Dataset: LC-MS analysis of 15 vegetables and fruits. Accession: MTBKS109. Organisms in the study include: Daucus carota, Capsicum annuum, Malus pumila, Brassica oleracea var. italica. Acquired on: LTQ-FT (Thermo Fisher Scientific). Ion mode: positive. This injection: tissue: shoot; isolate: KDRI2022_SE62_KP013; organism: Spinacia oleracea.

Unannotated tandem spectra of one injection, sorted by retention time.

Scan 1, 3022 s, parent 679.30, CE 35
#mz, rel_int
401.16, 5
464.23, 14
465.23, 7
490.21, 12
491.19, 5
508.04, 8
509.16, 4
522.15, 35
523.19, 15
603.17, 5
611.22, 4
629.22, 11
630.28, 7
643.21, 8
644.23, 4
647.22, 100
648.20, 53
661.17, 4

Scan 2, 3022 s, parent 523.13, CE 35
#mz, rel_int
347.07, 80
361.11, 100
490.17, 2
491.14, 1

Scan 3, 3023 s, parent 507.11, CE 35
#mz, rel_int
331.06, 100

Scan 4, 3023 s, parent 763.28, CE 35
#mz, rel_int
564.36, 2
576.26, 1
578.28, 2
606.18, 15
608.16, 100
624.28, 5
659.25, 2
677.14, 1
713.11, 1
727.25, 5
731.18, 29
745.11, 8

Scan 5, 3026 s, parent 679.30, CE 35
#mz, rel_int
315.27, 2
357.02, 1
401.18, 4
413.42, 2
433.13, 1
464.22, 15
490.15, 11
508.06, 8
522.13, 29
526.18, 1
587.25, 2
603.32, 4
611.28, 5
619.19, 3
629.18, 13
643.17, 8
647.21, 100
661.19, 4

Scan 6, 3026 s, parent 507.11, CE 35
#mz, rel_int
331.02, 100

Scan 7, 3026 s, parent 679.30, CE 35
#mz, rel_int
401.18, 5
464.22, 15
465.25, 7
490.21, 11
491.31, 6
508.02, 8
522.17, 33
523.15, 17
603.22, 4
611.18, 5
612.29, 4
629.25, 12
630.28, 7
643.15, 8
644.25, 5
647.21, 100
648.21, 64
661.21, 5

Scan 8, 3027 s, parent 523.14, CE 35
#mz, rel_int
347.05, 53
361.09, 100

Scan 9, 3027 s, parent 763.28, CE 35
#mz, rel_int
564.30, 2
576.13, 2
578.29, 2
606.20, 15
608.22, 100
624.22, 4
627.09, 1
659.29, 2
677.16, 1
713.16, 1
719.21, 1
727.25, 5
731.15, 27
745.18, 8

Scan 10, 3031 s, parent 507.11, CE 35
#mz, rel_int
331.10, 100

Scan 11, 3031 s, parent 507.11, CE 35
#mz, rel_int
331.07, 62
332.09, 100

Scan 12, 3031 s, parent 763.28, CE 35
#mz, rel_int
564.26, 2
576.11, 1
578.33, 2
606.21, 16
608.20, 100
624.30, 5
659.25, 1
703.31, 1
727.30, 6
731.15, 29
745.16, 8

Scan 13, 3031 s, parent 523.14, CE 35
#mz, rel_int
347.04, 79
361.09, 100

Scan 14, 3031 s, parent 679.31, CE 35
#mz, rel_int
413.31, 6
464.22, 17
465.32, 11
490.17, 11
491.22, 8
508.08, 11
509.09, 7
522.14, 38
523.17, 25
612.24, 7
629.20, 11
630.19, 14
643.18, 8
644.20, 7
647.17, 100
648.22, 100
661.13, 11
662.20, 6

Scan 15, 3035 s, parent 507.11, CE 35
#mz, rel_int
331.07, 100
332.12, 86

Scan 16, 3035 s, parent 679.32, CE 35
#mz, rel_int
285.28, 2
315.10, 1
395.28, 10
401.18, 5
413.42, 8
431.20, 3
464.28, 15
490.12, 10
508.04, 9
522.20, 30
587.26, 3
603.26, 5
611.18, 5
619.23, 4
629.21, 13
643.30, 8
647.17, 100
661.07, 17

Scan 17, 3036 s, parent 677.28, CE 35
#mz, rel_int
411.35, 21
429.37, 22
488.11, 7
490.37, 7
506.21, 5
512.06, 6
514.15, 21
520.22, 100
522.23, 93
538.29, 14
609.31, 6
627.05, 20
641.13, 30
644.48, 10
645.28, 61
648.36, 8
658.53, 22
659.34, 78

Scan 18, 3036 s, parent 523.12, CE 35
#mz, rel_int
347.09, 100
361.06, 47

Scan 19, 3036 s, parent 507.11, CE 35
#mz, rel_int
331.08, 61
332.07, 83
333.10, 100
347.07, 1

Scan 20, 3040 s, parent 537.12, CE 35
#mz, rel_int
361.07, 100

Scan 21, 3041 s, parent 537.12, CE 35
#mz, rel_int
361.16, 73
362.14, 100

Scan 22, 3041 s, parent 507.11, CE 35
#mz, rel_int
331.09, 82
332.10, 100

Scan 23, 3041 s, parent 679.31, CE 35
#mz, rel_int
315.19, 2
395.32, 4
401.14, 4
413.36, 4
464.29, 15
490.20, 11
508.11, 8
514.21, 2
522.12, 35
587.23, 2
603.25, 5
611.26, 5
619.14, 3
629.16, 14
643.18, 9
647.18, 100
660.44, 4
661.20, 9

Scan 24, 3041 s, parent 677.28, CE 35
#mz, rel_int
371.17, 6
411.31, 13
429.33, 26
488.34, 5
490.42, 6
514.10, 13
520.21, 91
522.32, 56
526.13, 9
538.30, 15
601.12, 6
627.37, 11
633.36, 18
641.18, 20
645.12, 51
658.11, 9
659.22, 100
660.96, 6

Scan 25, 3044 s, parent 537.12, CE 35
#mz, rel_int
361.09, 100

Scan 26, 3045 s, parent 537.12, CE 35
#mz, rel_int
361.10, 38
362.11, 100

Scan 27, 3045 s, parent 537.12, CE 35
#mz, rel_int
361.15, 62
362.16, 100
363.11, 83

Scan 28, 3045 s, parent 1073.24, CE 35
#mz, rel_int
595.62, 59
648.23, 50
690.25, 30
740.39, 77
767.43, 23
843.53, 20
864.55, 13
894.22, 36
918.27, 90
926.52, 76
939.33, 61
958.99, 29
1005.06, 100
1023.44, 19
1036.29, 70
1072.88, 87

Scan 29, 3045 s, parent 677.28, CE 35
#mz, rel_int
339.06, 12
393.22, 7
411.34, 12
428.86, 9
429.49, 19
514.32, 12
520.21, 67
522.36, 76
526.16, 10
627.24, 32
633.27, 10
635.97, 8
641.18, 11
645.32, 82
649.35, 9
658.41, 20
659.24, 100
660.13, 9

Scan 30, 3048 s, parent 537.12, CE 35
#mz, rel_int
361.06, 100
